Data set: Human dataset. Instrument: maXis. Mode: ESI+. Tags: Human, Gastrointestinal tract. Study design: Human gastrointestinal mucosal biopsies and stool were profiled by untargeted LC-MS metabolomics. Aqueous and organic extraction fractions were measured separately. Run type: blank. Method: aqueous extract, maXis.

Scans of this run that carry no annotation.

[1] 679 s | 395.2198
m 10-40%: m/z 116.9727, 130.9994, 145.0148, 153.0217, 156.9787, 167.0367, 176.9852, 186.9808, 187.0251, 195.0693, 331.1757, 349.1894
s 40-100%: m/z 158.9947, 170.9953, 173.0112, 174.9900, 184.9855, 185.0110, 189.0058, 199.0016, 199.0258, 313.1665

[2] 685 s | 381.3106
m 10-40%: m/z 95.0880, 133.0660, 151.1182, 161.0406, 173.1515, 175.1819, 177.9925, 224.1304, 245.1969, 299.1658, 313.2138, 316.8622, 331.2236, 332.2266, 339.2404, 339.2753, 341.2571, 342.2513, 369.2486, 379.2939, 379.3355
s 40-100%: m/z 381.3109

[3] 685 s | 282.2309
w 0-10%: m/z 106.0687, 135.1038, 170.1013
m 10-40%: m/z 210.1347, 211.1420
s 40-100%: m/z 134.1010, 282.2310

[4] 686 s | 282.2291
w 0-10%: m/z 106.0678, 135.1032
m 10-40%: m/z 210.1327, 211.1404
s 40-100%: m/z 134.1001, 282.2290

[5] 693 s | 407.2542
w 0-10%: m/z 121.1060, 124.0882, 143.0140, 145.8736, 151.9863, 180.1725, 184.9882, 209.0874, 266.2810, 280.1751, 304.1610, 321.2061, 335.2474, 339.2189, 361.3141, 388.2783, 405.2247, 405.3955
m 10-40%: m/z 149.0176, 360.3223, 405.3330
s 40-100%: m/z 407.2542

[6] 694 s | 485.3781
w 0-10%: m/z 101.0702, 104.1387, 183.0468, 188.9893, 195.1017, 195.1239, 235.1003, 248.8745, 257.2506, 333.1870, 359.1787, 367.2515, 370.2747, 373.2911, 417.2475, 441.2676, 443.2281, 445.2601, 480.5670, 483.0540
m 10-40%: m/z 382.2271
s 40-100%: m/z 485.3780

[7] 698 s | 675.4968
w 0-10%: m/z 107.0843, 115.9621, 142.0031, 187.0024, 219.2389, 235.0667, 239.1406, 291.1709, 295.2417, 307.2194, 367.1753, 377.2926, 379.2095, 395.2550, 414.6894, 427.1478, 434.3592, 435.2504, 569.6276, 622.0220, 672.4361
s 40-100%: m/z 675.4982

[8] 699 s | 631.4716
w 0-10%: m/z 70.9888, 120.0582, 228.0493, 260.9365, 264.2639, 294.9104, 295.1767, 317.2433, 322.1302, 332.2079, 333.2195, 333.2812, 349.2302, 363.3142, 389.3011, 480.2706, 500.0691
m 10-40%: m/z 301.1512, 305.2470, 321.2309, 351.2439
s 40-100%: m/z 631.4692

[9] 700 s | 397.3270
m 10-40%: m/z 115.9613, 130.9986, 156.9841, 158.9966, 160.9874, 167.0368, 169.0325, 172.9895, 173.0129, 174.9871, 181.0519, 187.0051, 189.0038, 191.0005, 191.0181, 199.0019, 199.0244, 199.0287, 213.0146, 313.1605, 395.2429
s 40-100%: m/z 397.3266

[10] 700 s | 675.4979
w 0-10%: m/z 159.0004, 179.1201, 198.9998, 214.0195, 255.0872, 293.2094, 322.1657, 324.1800, 332.2606, 337.3068, 349.2611, 351.3142, 367.1981, 370.8907, 379.2776, 391.3253, 393.2527, 403.7241, 404.3195, 536.3082, 539.8678
s 40-100%: m/z 675.4959

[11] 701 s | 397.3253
m 10-40%: m/z 98.9730, 115.9622, 116.9720, 117.9576, 140.0033, 145.0133, 149.0243, 155.0162, 156.9783, 158.9729, 160.9884, 169.0139, 170.9970, 173.0147, 174.9912, 176.9884, 178.9995, 184.9852, 185.0137, 189.0033, 313.1661
s 40-100%: m/z 397.3241

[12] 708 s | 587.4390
w 0-10%: m/z 107.9486, 124.0821, 184.8848, 185.8818, 199.8814, 228.9057, 249.9134, 296.1025, 303.2359, 305.2401, 307.2397, 311.2491, 317.1148, 346.0137, 385.2592, 406.2791, 414.2347, 494.0976, 545.4220, 555.0972
m 10-40%: m/z 558.0016
s 40-100%: m/z 587.4376

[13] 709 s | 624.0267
w 0-10%: m/z 393.9660, 477.9842, 558.0110
m 10-40%: m/z 540.0009
s 40-100%: m/z 622.0240

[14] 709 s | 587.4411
w 0-10%: m/z 76.0028, 161.9758, 171.0266, 237.0777, 269.9929, 313.1968, 316.1941, 345.1992, 347.1741, 349.2679, 352.2705, 353.3607, 391.9807, 396.9087, 419.1673, 429.9965, 464.0191, 559.0203, 584.4974, 585.4285
m 10-40%: m/z 558.0103
s 40-100%: m/z 587.4412

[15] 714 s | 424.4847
m 10-40%: m/z 93.0718, 107.0844, 117.9592, 121.0164, 142.9965, 144.0786, 145.0130, 148.9919, 150.0371, 155.0022, 189.0067, 199.0307, 203.0384, 208.0540, 242.2926, 248.1161, 278.8260, 295.2008, 331.2162, 337.2815, 400.2293
s 40-100%: m/z 424.4823

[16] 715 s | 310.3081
w 0-10%: m/z 137.1365, 255.8721, 286.8017, 295.3271
m 10-40%: m/z 97.0660, 103.0785, 111.1246, 116.1184, 116.9811, 133.1033, 142.1192, 146.1065, 162.8636, 175.9815, 183.1383, 197.0975, 213.1133, 237.1192, 256.2673, 284.2189, 288.8420
s 40-100%: m/z 310.3101

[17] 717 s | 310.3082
m 10-40%: m/z 99.0402, 102.0902, 109.0987, 109.1138, 111.0785, 117.0685, 123.0783, 128.0631, 141.0926, 145.1015, 148.0882, 158.8827, 164.9963, 167.9560, 169.0035, 189.0057, 220.1906, 254.1135, 273.2610, 295.1904
s 40-100%: m/z 256.2599, 310.3083

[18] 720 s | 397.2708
m 10-40%: m/z 115.9637, 158.9944, 169.0301, 170.9956, 172.9844, 174.9906, 177.1228, 184.9868, 185.0077, 187.0269, 189.0045, 195.0646, 217.0328, 230.1608, 257.1907, 339.1920, 379.2626, 380.2624
s 40-100%: m/z 111.0795, 125.0955, 153.0892, 229.1560

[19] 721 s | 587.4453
w 0-10%: m/z 171.1682, 185.1235, 193.0470, 214.9658, 245.9324, 280.8610, 305.2541, 331.2125, 337.2741, 349.9638, 363.1680, 387.1512, 392.0792, 396.2228
m 10-40%: m/z 127.9889, 177.0881, 286.1289, 416.2494, 434.7488, 558.0118, 585.4376
s 40-100%: m/z 587.4448

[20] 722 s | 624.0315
w 0-10%: m/z 475.9921, 477.9872, 558.0146
m 10-40%: m/z 540.0041
s 40-100%: m/z 622.0284

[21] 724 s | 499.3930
w 0-10%: m/z 155.0377, 159.9670, 180.1832, 193.0249, 194.1505, 217.1220, 219.9872, 240.9299, 293.8976, 298.9454, 303.0008, 316.1328, 316.9426, 320.1569, 327.4069, 371.1665, 394.9577, 411.2518, 462.3156, 482.4034, 496.8501
s 40-100%: m/z 499.3951

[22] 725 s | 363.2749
w 0-10%: m/z 119.0931
m 10-40%: m/z 104.9829, 118.9968, 122.0129, 138.0056, 149.0202, 153.0045, 154.0040, 155.0184, 173.0091, 198.9744, 233.1389, 244.0997, 251.1480, 265.2148, 267.1477, 267.1931, 361.3052, 363.2726
s 40-100%: m/z 121.0135, 137.0083, 171.0140

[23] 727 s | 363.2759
w 0-10%: m/z 331.2216
m 10-40%: m/z 122.0133, 123.0122, 138.0103, 140.0235, 141.0722, 149.1335, 150.0281, 233.1378, 249.1428, 251.1489, 251.9175, 259.1334, 267.1451, 285.2755, 359.2529
s 40-100%: m/z 121.0145, 137.0090, 149.0223, 153.0038, 155.0192, 171.0157

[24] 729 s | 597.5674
w 0-10%: m/z 111.1200, 113.0779, 117.0359, 117.0735, 131.0874, 163.1166, 267.2627, 268.2727, 295.2863, 313.2968, 327.2747, 331.3047, 332.3105, 345.2841, 346.2882, 555.3589, 577.5542, 580.5538, 581.5477, 582.5222
m 10-40%: m/z 579.5538
s 40-100%: m/z 597.5674

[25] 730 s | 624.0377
w 0-10%: m/z 393.9721, 475.9969, 477.9915, 558.0201
m 10-40%: m/z 540.0096
s 40-100%: m/z 622.0352

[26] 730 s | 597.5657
w 0-10%: m/z 99.0646, 101.0434, 113.0784, 117.0353, 123.1205, 125.0811, 127.0910, 131.0877, 243.2115, 267.2593, 296.2820, 313.2938, 314.2976, 331.3047, 346.2837, 347.2804, 558.0168, 580.5580, 581.5606
m 10-40%: m/z 345.2822, 579.5527
s 40-100%: m/z 597.5662

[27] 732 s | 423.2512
m 10-40%: m/z 116.9812, 141.0204, 143.0015, 160.9884, 167.0367, 181.0512, 187.0242, 191.0036, 195.0660, 213.0395
s 40-100%: m/z 158.9954, 170.9941, 173.0115, 174.9903, 176.9855, 184.9853, 185.0097, 189.0058, 198.9995, 199.0240, 341.1981, 359.2081

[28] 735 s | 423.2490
m 10-40%: m/z 131.0007, 145.0137, 160.9904, 176.9845, 181.0495, 191.0008, 198.9990, 203.0204
s 40-100%: m/z 156.9765, 158.9944, 170.9944, 173.0104, 174.9899, 177.0043, 184.9842, 185.0112, 187.0255, 189.0055, 195.0659, 199.0251, 341.1965, 377.2128

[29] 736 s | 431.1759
w 0-10%: m/z 101.0722, 118.9651, 121.9693, 135.0805, 141.0500, 154.0541, 172.9881, 180.9856, 183.0010, 211.8441, 260.1760, 341.2243, 362.2781, 383.2869, 387.2739, 401.1310, 415.1498, 416.1499, 417.1547, 427.4271, 429.2720
s 40-100%: m/z 431.1765

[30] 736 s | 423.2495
m 10-40%: m/z 126.9665, 142.9983, 147.0120, 156.9780, 160.9886, 172.9903, 176.9847, 186.9776, 197.0623, 199.0006, 359.2066
s 40-100%: m/z 158.9943, 167.0340, 170.9941, 173.0087, 174.9899, 181.0505, 184.9829, 185.0080, 189.0046, 213.0405, 341.1972
